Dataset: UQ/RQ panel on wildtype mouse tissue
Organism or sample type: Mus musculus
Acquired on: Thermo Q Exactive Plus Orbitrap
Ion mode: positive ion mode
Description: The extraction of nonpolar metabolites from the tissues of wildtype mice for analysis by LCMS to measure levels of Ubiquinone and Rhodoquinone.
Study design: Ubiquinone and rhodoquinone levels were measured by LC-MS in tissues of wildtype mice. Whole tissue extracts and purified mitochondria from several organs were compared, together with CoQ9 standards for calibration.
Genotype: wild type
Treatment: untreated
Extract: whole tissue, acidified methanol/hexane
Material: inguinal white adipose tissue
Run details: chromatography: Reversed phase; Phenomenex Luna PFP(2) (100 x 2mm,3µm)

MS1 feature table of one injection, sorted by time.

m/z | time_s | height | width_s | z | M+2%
811.6 | 272 | 4.6e4 | 18 | - | -
784.6 | 272 | 4.4e4 | 6 | - | -
613.5 | 272 | 4.2e4 | 5 | - | -
770.6 | 272 | 4.2e4 | 14 | - | -
802.6 | 272 | 4.2e4 | 12 | - | -
653.5 | 272 | 4.1e4 | 4 | 1 | -
824.7 | 272 | 4.1e4 | 18 | 1 | -
800.6 | 272 | 4.0e4 | 12 | - | -
624.4 | 272 | 4.0e4 | 2 | 1 | -
812.6 | 272 | 3.9e4 | 8 | - | -
762.6 | 272 | 3.8e4 | 5 | - | -
843.7 | 272 | 3.7e4 | 17 | - | -
853.7 | 272 | 3.7e4 | 7 | 1 | -
879.7 | 272 | 3.5e4 | 10 | - | -
817.6 | 272 | 3.5e4 | 7 | - | -
724.5 | 272 | 3.5e4 | 5 | 1 | -
710.6 | 272 | 3.5e4 | 5 | - | -
946.8 | 272 | 3.5e4 | 6 | - | -
666.5 | 272 | 3.4e4 | 2 | 1 | -
756.6 | 272 | 3.4e4 | 9 | - | -
740.6 | 272 | 3.3e4 | 4 | - | -
789.6 | 272 | 3.3e4 | 25 | - | -
763.5 | 272 | 3.3e4 | 4 | - | -
712.6 | 272 | 3.3e4 | 8 | 1 | -
990.8 | 272 | 3.2e4 | 4 | 1 | -
792.7 | 272 | 3.1e4 | 10 | 1 | -
741.6 | 272 | 3.1e4 | 10 | - | -
818.6 | 272 | 3.1e4 | 5 | - | -
750.5 | 272 | 3.0e4 | 4 | - | -
672.6 | 272 | 2.9e4 | 2 | - | -
633.5 | 272 | 2.9e4 | 9 | - | -
766.7 | 272 | 2.8e4 | 20 | - | -
711.6 | 272 | 2.7e4 | 4 | - | -
790.6 | 272 | 2.7e4 | 11 | 1 | -
974.7 | 272 | 2.7e4 | 10 | - | -
652.6 | 272 | 2.6e4 | 4 | - | -
972.7 | 272 | 2.6e4 | 27 | - | -
992.7 | 272 | 2.4e4 | 6 | - | -
613.6 | 272 | 2.3e4 | 8 | - | -
667.5 | 272 | 2.3e4 | 8 | - | -
782.6 | 272 | 2.3e4 | 5 | - | -
996.8 | 272 | 2.2e4 | 13 | 1 | -
823.6 | 272 | 2.2e4 | 18 | - | -
650.6 | 272 | 2.1e4 | 4 | - | -
606.6 | 272 | 2.0e4 | 4 | - | -
994.8 | 272 | 2.0e4 | 5 | - | -
795.7 | 272 | 2.0e4 | 9 | - | -
768.7 | 272 | 1.9e4 | 4 | - | -
988.7 | 272 | 1.7e4 | 7 | - | -
862.6 | 272 | 1.3e4 | 5 | - | -
637.4 | 272 | 1.3e4 | 6 | - | -
810.7 | 273 | 4.7e4 | 4 | - | -
669.4 | 273 | 4.6e4 | 66 | 1 | -
771.6 | 273 | 4.6e4 | 23 | - | -
840.7 | 273 | 4.4e4 | 14 | - | -
755.6 | 273 | 4.1e4 | 5 | - | -
808.7 | 273 | 4.1e4 | 9 | - | -
852.7 | 273 | 3.9e4 | 10 | - | -
748.6 | 273 | 3.9e4 | 5 | 1 | -
843.7 | 273 | 3.7e4 | 7 | - | -
834.7 | 273 | 3.4e4 | 7 | 1 | -
769.6 | 273 | 3.2e4 | 12 | - | -
754.6 | 273 | 3.1e4 | 4 | - | -
820.7 | 273 | 3.0e4 | 13 | 1 | -
780.7 | 273 | 3.0e4 | 18 | - | -
890.8 | 273 | 2.9e4 | 10 | - | -
678.6 | 273 | 2.9e4 | 15 | 1 | -
627.5 | 273 | 2.7e4 | 9 | - | -
697.5 | 273 | 2.5e4 | 4 | - | -
682.6 | 273 | 2.1e4 | 12 | - | -
998.8 | 273 | 1.6e4 | 9 | - | -
777.7 | 273 | 1.4e4 | 6 | - | -
645.6 | 273 | 1.3e4 | 4 | - | -
638.7 | 273 | 1.2e4 | 5 | - | -
899.7 | 274 | 4.4e4 | 8 | 1 | -
752.7 | 274 | 4.2e4 | 12 | - | -
778.7 | 274 | 3.2e4 | 11 | - | -
762.7 | 274 | 1.9e4 | 7 | - | -
622.6 | 274 | 1.8e4 | 2 | - | -
647.6 | 274 | 1.2e4 | 12 | - | -
706.6 | 274 | 4.7e4 | 7 | 1 | -
727.6 | 274 | 3.5e4 | 9 | - | -
628.5 | 274 | 2.9e4 | 6 | - | -
636.6 | 274 | 1.7e4 | 4 | - | -
739.7 | 274 | 9.7e3 | 2 | - | -
671.6 | 275 | 1.8e4 | 13 | - | -
674.6 | 275 | 1.1e4 | 2 | - | -
940.8 | 276 | 4.7e4 | 4 | - | -
662.6 | 276 | 4.6e4 | 4 | - | -
693.5 | 276 | 3.2e4 | 2 | - | -
790.6 | 276 | 2.0e4 | 10 | - | -
995.8 | 276 | 1.4e4 | 16 | - | -
622.6 | 276 | 1.4e4 | 5 | - | -
851.6 | 277 | 2.3e4 | 21 | - | -
631.6 | 277 | 1.9e4 | 17 | - | -
609.5 | 277 | 1.9e4 | 4 | 1 | -
625.6 | 277 | 1.4e4 | 6 | - | -
629.5 | 277 | 4.7e4 | 17 | - | -
662.6 | 277 | 4.1e4 | 7 | - | -
862.8 | 277 | 2.1e4 | 6 | - | -
626.6 | 277 | 1.4e4 | 16 | - | -
944.2 | 278 | 4.6e4 | 2 | 1 | -
904.7 | 278 | 4.4e4 | 11 | - | -
622.5 | 278 | 4.3e4 | 4 | - | -
878.7 | 278 | 4.2e4 | 11 | - | -
851.7 | 278 | 4.1e4 | 4 | 1 | -
791.6 | 278 | 3.7e4 | 14 | - | -
845.6 | 278 | 3.4e4 | 7 | - | -
817.6 | 278 | 3.0e4 | 6 | - | -
918.2 | 278 | 2.9e4 | 3 | 1 | -
688.6 | 278 | 2.8e4 | 6 | - | -
611.6 | 278 | 2.7e4 | 4 | - | -
795.6 | 278 | 2.3e4 | 6 | - | -
643.0 | 278 | 1.3e4 | 3 | - | -
627.6 | 278 | 1.0e4 | 7 | - | -
822.7 | 279 | 4.3e4 | 9 | 1 | -
956.7 | 279 | 3.9e4 | 6 | - | -
981.7 | 279 | 3.7e4 | 4 | 1 | -
748.6 | 279 | 2.3e4 | 4 | - | -
805.6 | 279 | 2.2e4 | 7 | - | -
656.0 | 279 | 2.1e4 | 2 | - | -
742.6 | 279 | 2.0e4 | 3 | - | -
669.0 | 279 | 1.5e4 | 3 | - | -
655.0 | 279 | 1.4e4 | 4 | - | -
668.0 | 279 | 1.2e4 | 4 | - | -
875.7 | 279 | 4.5e4 | 3 | - | -
714.6 | 279 | 4.3e4 | 4 | - | -
876.7 | 279 | 4.2e4 | 4 | - | -
757.6 | 279 | 3.4e4 | 6 | 1 | -
650.5 | 279 | 3.4e4 | 3 | - | -
656.5 | 279 | 3.1e4 | 6 | - | -
613.6 | 279 | 3.0e4 | 6 | - | -
743.6 | 279 | 2.3e4 | 13 | - | -
849.6 | 279 | 2.0e4 | 7 | - | -
746.7 | 279 | 1.6e4 | 5 | - | -
642.0 | 279 | 1.2e4 | 4 | - | -
659.5 | 280 | 4.5e4 | 5 | - | -
783.6 | 280 | 4.1e4 | 14 | - | -
644.6 | 280 | 3.6e4 | 7 | 1 | -
651.5 | 280 | 3.6e4 | 4 | - | -
825.6 | 280 | 3.1e4 | 14 | - | -
628.5 | 280 | 2.6e4 | 6 | - | -
676.6 | 280 | 4.6e4 | 6 | 1 | -
629.6 | 280 | 3.6e4 | 6 | - | -
836.7 | 280 | 2.8e4 | 6 | - | -
798.7 | 280 | 1.6e4 | 4 | - | -
766.5 | 281 | 4.5e4 | 6 | 1 | -
773.6 | 282 | 4.2e4 | 11 | - | -
980.8 | 282 | 3.8e4 | 10 | - | -
662.4 | 282 | 2.9e4 | 4 | - | -
796.6 | 282 | 2.7e4 | 7 | - | -
779.6 | 282 | 1.9e4 | 17 | - | -
767.4 | 282 | 4.1e4 | 3 | - | -
765.4 | 282 | 2.6e4 | 4 | - | -
742.6 | 282 | 1.9e4 | 3 | - | -
850.4 | 282 | 1.5e4 | 2 | - | -
662.9 | 282 | 1.2e4 | 6 | - | -
721.5 | 283 | 4.1e4 | 5 | - | -
664.0 | 283 | 1.7e4 | 5 | - | -
819.6 | 283 | 4.3e4 | 12 | - | -
781.6 | 283 | 4.0e4 | 9 | 1 | -
978.8 | 284 | 3.4e4 | 17 | 1 | -
628.5 | 284 | 3.1e4 | 9 | - | -
973.7 | 284 | 3.1e4 | 21 | - | -
742.6 | 284 | 2.1e4 | 9 | - | -
600.6 | 284 | 2.1e4 | 7 | - | -
653.5 | 284 | 2.1e4 | 4 | - | -
605.5 | 285 | 3.6e4 | 4 | 1 | -
776.7 | 285 | 2.4e4 | 7 | - | -
602.5 | 285 | 2.1e4 | 4 | - | -
760.2 | 285 | 1.9e4 | 3 | 1 | -
805.7 | 285 | 1.8e4 | 12 | - | -
694.6 | 285 | 1.5e4 | 6 | - | -
658.6 | 285 | 4.1e4 | 5 | - | -
624.0 | 285 | 3.7e4 | 4 | 1 | -
624.5 | 285 | 3.3e4 | 5 | - | -
759.6 | 285 | 3.1e4 | 12 | 1 | -
845.6 | 285 | 2.9e4 | 11 | - | -
768.6 | 285 | 2.3e4 | 6 | - | -
722.6 | 285 | 1.9e4 | 6 | - | -
725.6 | 285 | 1.8e4 | 4 | - | -
636.5 | 285 | 1.5e4 | 5 | - | -
720.7 | 285 | 1.4e4 | 7 | - | -
754.6 | 286 | 4.0e4 | 4 | - | -
818.7 | 286 | 3.1e4 | 9 | - | -
734.5 | 286 | 3.0e4 | 7 | - | -
997.8 | 286 | 1.1e4 | 6 | - | -
755.6 | 287 | 4.6e4 | 7 | - | -
802.7 | 287 | 4.3e4 | 7 | - | -
799.6 | 287 | 4.0e4 | 15 | 1 | -
637.5 | 287 | 3.9e4 | 4 | - | -
756.6 | 287 | 3.7e4 | 7 | - | -
637.0 | 287 | 3.3e4 | 4 | 1 | -
617.5 | 287 | 3.2e4 | 5 | 1 | -
981.7 | 287 | 3.2e4 | 9 | - | -
735.5 | 287 | 3.0e4 | 4 | - | -
643.5 | 287 | 2.9e4 | 4 | - | -
657.0 | 287 | 2.5e4 | 4 | 1 | -
792.7 | 287 | 2.5e4 | 4 | - | -
650.0 | 287 | 2.3e4 | 4 | - | -
989.7 | 287 | 2.2e4 | 15 | - | -
698.6 | 287 | 2.2e4 | 5 | - | -
631.6 | 287 | 2.1e4 | 6 | - | -
695.6 | 287 | 2.0e4 | 5 | - | -
817.6 | 287 | 2.0e4 | 6 | - | -
993.7 | 287 | 1.9e4 | 17 | 1 | -
934.3 | 287 | 1.9e4 | 2 | - | -
670.5 | 287 | 1.8e4 | 3 | - | -
716.6 | 287 | 1.8e4 | 3 | - | -
665.0 | 287 | 1.7e4 | 5 | - | -
968.3 | 287 | 1.3e4 | 2 | - | -
650.6 | 287 | 1.0e4 | 7 | - | -
748.7 | 287 | 4.5e4 | 5 | 1 | -
732.6 | 287 | 4.4e4 | 3 | - | -
703.5 | 287 | 4.0e4 | 5 | - | -
820.7 | 287 | 3.8e4 | 4 | - | -
690.5 | 287 | 3.6e4 | 4 | 1 | -
757.6 | 287 | 3.2e4 | 9 | - | -
691.0 | 287 | 3.1e4 | 4 | - | -
678.0 | 287 | 2.3e4 | 4 | - | -
670.0 | 287 | 2.2e4 | 3 | 1 | -
689.5 | 287 | 2.2e4 | 6 | - | -
609.6 | 287 | 2.1e4 | 5 | - | -
703.0 | 287 | 2.1e4 | 3 | 1 | -
683.0 | 287 | 1.6e4 | 5 | - | -
690.0 | 287 | 1.5e4 | 3 | - | -
745.6 | 287 | 1.4e4 | 6 | - | -
803.7 | 288 | 4.1e4 | 6 | - | -
771.6 | 288 | 3.4e4 | 10 | 1 | -
668.6 | 288 | 2.9e4 | 4 | 1 | -
620.6 | 288 | 2.9e4 | 2 | - | -
602.6 | 288 | 2.7e4 | 2 | - | -
696.6 | 288 | 2.4e4 | 4 | - | -
677.0 | 288 | 1.5e4 | 3 | - | -
780.7 | 288 | 3.8e4 | 10 | - | -
661.5 | 288 | 3.4e4 | 4 | 1 | -
656.5 | 289 | 2.4e4 | 12 | - | -
718.6 | 289 | 1.4e4 | 6 | - | -
619.5 | 290 | 3.5e4 | 6 | - | -
613.6 | 290 | 2.9e4 | 7 | - | -
948.8 | 290 | 2.3e4 | 5 | - | -
743.6 | 290 | 3.8e4 | 3 | 1 | -
651.6 | 290 | 2.9e4 | 6 | - | -
617.5 | 290 | 1.8e4 | 4 | - | -
781.7 | 290 | 1.6e4 | 9 | - | -
740.6 | 290 | 1.5e4 | 4 | - | -
636.6 | 290 | 1.4e4 | 6 | - | -
722.7 | 290 | 9.1e3 | 9 | - | -
834.7 | 291 | 3.8e4 | 6 | - | -
672.6 | 291 | 2.7e4 | 4 | 1 | -
820.7 | 291 | 2.2e4 | 2 | - | -
730.7 | 291 | 1.6e4 | 4 | - | -
604.6 | 291 | 1.1e4 | 4 | - | -
611.6 | 292 | 4.2e4 | 6 | - | -
718.6 | 292 | 4.1e4 | 4 | 1 | -
672.5 | 292 | 2.8e4 | 21 | - | -
739.5 | 293 | 3.7e4 | 4 | - | -
692.6 | 293 | 3.1e4 | 3 | - | -
638.7 | 293 | 2.7e4 | 4 | 1 | -
713.5 | 293 | 2.6e4 | 4 | - | -
762.7 | 293 | 2.1e4 | 8 | 1 | -
715.5 | 293 | 1.5e4 | 6 | - | -
607.5 | 293 | 4.5e4 | 2 | 1 | -
657.5 | 293 | 4.2e4 | 3 | - | -
847.7 | 293 | 2.5e4 | 11 | - | -
666.6 | 293 | 2.1e4 | 6 | 1 | -
779.7 | 293 | 2.0e4 | 7 | - | -
626.6 | 293 | 9.9e3 | 10 | - | -
706.6 | 294 | 4.0e4 | 3 | - | -
686.6 | 295 | 2.9e4 | 4 | - | -
820.7 | 295 | 2.9e4 | 6 | 1 | -
817.7 | 295 | 2.0e4 | 5 | - | -
807.7 | 295 | 2.0e4 | 5 | - | -
646.7 | 295 | 1.4e4 | 25 | - | -
638.7 | 296 | 4.7e4 | 5 | - | -
605.5 | 296 | 3.7e4 | 5 | - | -
665.6 | 296 | 3.1e4 | 5 | - | -
771.6 | 296 | 3.1e4 | 4 | - | -
738.6 | 296 | 2.8e4 | 6 | - | -
782.7 | 296 | 2.0e4 | 7 | - | -
652.6 | 296 | 1.9e4 | 9 | - | -
609.6 | 296 | 1.6e4 | 9 | - | -
752.6 | 296 | 1.6e4 | 2 | - | -
845.7 | 296 | 2.3e4 | 8 | - | -
698.7 | 296 | 1.1e4 | 19 | - | -
773.7 | 297 | 3.6e4 | 4 | - | -
745.5 | 297 | 2.8e4 | 3 | - | -
734.6 | 297 | 2.8e4 | 3 | - | -
617.5 | 297 | 2.5e4 | 10 | 1 | -
718.7 | 297 | 2.2e4 | 3 | - | -
609.6 | 297 | 2.1e4 | 4 | - | -
764.7 | 297 | 1.1e4 | 6 | - | -
746.6 | 298 | 4.1e4 | 4 | 1 | -
654.6 | 298 | 4.0e4 | 4 | 1 | -
733.0 | 298 | 3.1e4 | 4 | - | -
746.1 | 298 | 3.0e4 | 4 | 1 | -
796.6 | 298 | 3.0e4 | 8 | - | -
705.5 | 298 | 3.0e4 | 4 | - | -
608.6 | 298 | 2.4e4 | 4 | - | -
706.0 | 298 | 1.7e4 | 3 | - | -
631.6 | 298 | 1.5e4 | 11 | - | -
726.0 | 298 | 1.5e4 | 4 | - | -
693.0 | 298 | 1.2e4 | 2 | - | -
720.0 | 298 | 1.1e4 | 21 | - | -
995.8 | 298 | 8.8e3 | 4 | - | -
606.5 | 298 | 8.7e3 | 16 | - | -
817.7 | 298 | 3.1e4 | 6 | - | -
692.0 | 298 | 1.6e4 | 3 | - | -
657.5 | 299 | 3.6e4 | 4 | - | -
633.5 | 299 | 3.0e4 | 4 | - | -
956.8 | 299 | 3.5e4 | 14 | - | -
668.6 | 299 | 1.1e4 | 11 | - | -
998.8 | 299 | 9.0e3 | 4 | - | -
782.7 | 300 | 2.3e4 | 6 | - | -
647.6 | 300 | 2.1e4 | 4 | - | -
656.5 | 300 | 2.0e4 | 6 | - | -
606.5 | 300 | 1.1e4 | 9 | - | -
807.7 | 301 | 4.2e4 | 6 | - | -
766.6 | 301 | 3.5e4 | 5 | 1 | 24
780.7 | 301 | 2.6e4 | 10 | - | -
642.6 | 301 | 2.2e4 | 4 | - | -
740.6 | 301 | 1.7e4 | 5 | - | -
676.6 | 301 | 1.3e4 | 6 | - | -
745.6 | 301 | 2.5e4 | 5 | - | -
763.6 | 301 | 1.2e4 | 5 | - | -
826.2 | 301 | 1.1e4 | 4 | - | -
694.5 | 301 | 1.0e4 | 5 | - | -
792.7 | 302 | 4.1e4 | 8 | 1 | -
674.6 | 302 | 3.3e4 | 6 | 1 | -
652.6 | 302 | 2.1e4 | 2 | - | -
794.7 | 302 | 1.5e4 | 12 | - | -
695.6 | 302 | 1.5e4 | 2 | - | -
732.7 | 303 | 1.7e4 | 6 | - | -
679.6 | 303 | 1.4e4 | 4 | - | -
720.6 | 303 | 4.2e4 | 3 | 1 | 28
725.6 | 303 | 3.4e4 | 3 | 1 | -
699.6 | 303 | 3.3e4 | 4 | - | -
700.6 | 303 | 2.8e4 | 4 | - | -
689.5 | 303 | 2.4e4 | 6 | - | -
807.7 | 303 | 2.3e4 | 2 | - | -
823.7 | 303 | 1.9e4 | 4 | - | -
600.5 | 304 | 4.5e4 | 11 | - | -
769.6 | 304 | 1.9e4 | 5 | - | -
718.5 | 304 | 1.4e4 | 5 | - | -
670.6 | 304 | 1.0e4 | 6 | - | -
618.6 | 304 | 9.9e3 | 3 | - | -
802.7 | 304 | 1.8e4 | 3 | - | -
884.2 | 304 | 1.1e4 | 4 | - | -
796.6 | 305 | 1.7e4 | 30 | - | -
982.8 | 305 | 1.6e4 | 14 | - | -
664.6 | 305 | 1.1e4 | 14 | - | -
817.7 | 306 | 2.4e4 | 6 | - | -
672.5 | 306 | 2.4e4 | 6 | - | -
617.5 | 306 | 3.5e4 | 4 | - | -
613.6 | 306 | 3.1e4 | 18 | - | -
714.5 | 306 | 2.4e4 | 3 | - | -
659.5 | 306 | 2.0e4 | 4 | - | -
751.5 | 306 | 2.0e4 | 18 | - | -
633.5 | 306 | 1.7e4 | 9 | - | -
771.6 | 306 | 1.6e4 | 11 | - | -
900.2 | 306 | 1.6e4 | 9 | - | -
820.7 | 307 | 4.3e4 | 9 | 1 | -
980.3 | 307 | 4.3e4 | 39 | 1 | -
739.6 | 307 | 4.2e4 | 3 | 1 | -
819.7 | 307 | 4.0e4 | 10 | - | -
802.7 | 307 | 3.1e4 | 5 | - | -
823.1 | 307 | 1.4e4 | 5 | 1 | -
875.7 | 307 | 2.8e4 | 4 | - | -
849.7 | 307 | 2.7e4 | 4 | - | -
682.6 | 307 | 2.6e4 | 3 | - | -
913.2 | 307 | 1.9e4 | 9 | - | -
736.7 | 307 | 1.8e4 | 5 | - | -
991.7 | 307 | 1.7e4 | 7 | - | -
996.8 | 307 | 1.2e4 | 4 | - | -
704.5 | 308 | 3.9e4 | 4 | - | -
656.5 | 308 | 2.2e4 | 11 | - | -
635.6 | 308 | 2.1e4 | 5 | 1 | -
797.6 | 308 | 1.8e4 | 17 | - | -
668.6 | 308 | 1.3e4 | 31 | - | -
810.1 | 308 | 1.2e4 | 7 | - | -
613.5 | 309 | 3.1e4 | 4 | - | -
804.7 | 309 | 2.8e4 | 7 | - | -
743.5 | 309 | 1.6e4 | 4 | - | -
778.7 | 309 | 2.8e4 | 5 | - | -
767.5 | 309 | 2.5e4 | 12 | - | -
618.5 | 309 | 2.0e4 | 7 | - | -
739.6 | 309 | 1.6e4 | 5 | - | -
731.6 | 310 | 4.2e4 | 9 | - | -
799.7 | 310 | 2.1e4 | 5 | - | -
605.4 | 310 | 1.8e4 | 15 | - | -
796.7 | 310 | 1.6e4 | 5 | - | -
789.6 | 310 | 1.4e4 | 10 | - | -
749.1 | 310 | 1.2e4 | 4 | - | -
611.5 | 310 | 9.3e3 | 10 | - | -
992.8 | 311 | 4.1e4 | 4 | 1 | -
971.8 | 311 | 3.7e4 | 17 | 1 | -
811.7 | 311 | 3.1e4 | 9 | - | -
628.5 | 311 | 2.9e4 | 23 | - | -
974.7 | 311 | 2.6e4 | 10 | - | -
817.7 | 311 | 1.8e4 | 9 | - | -
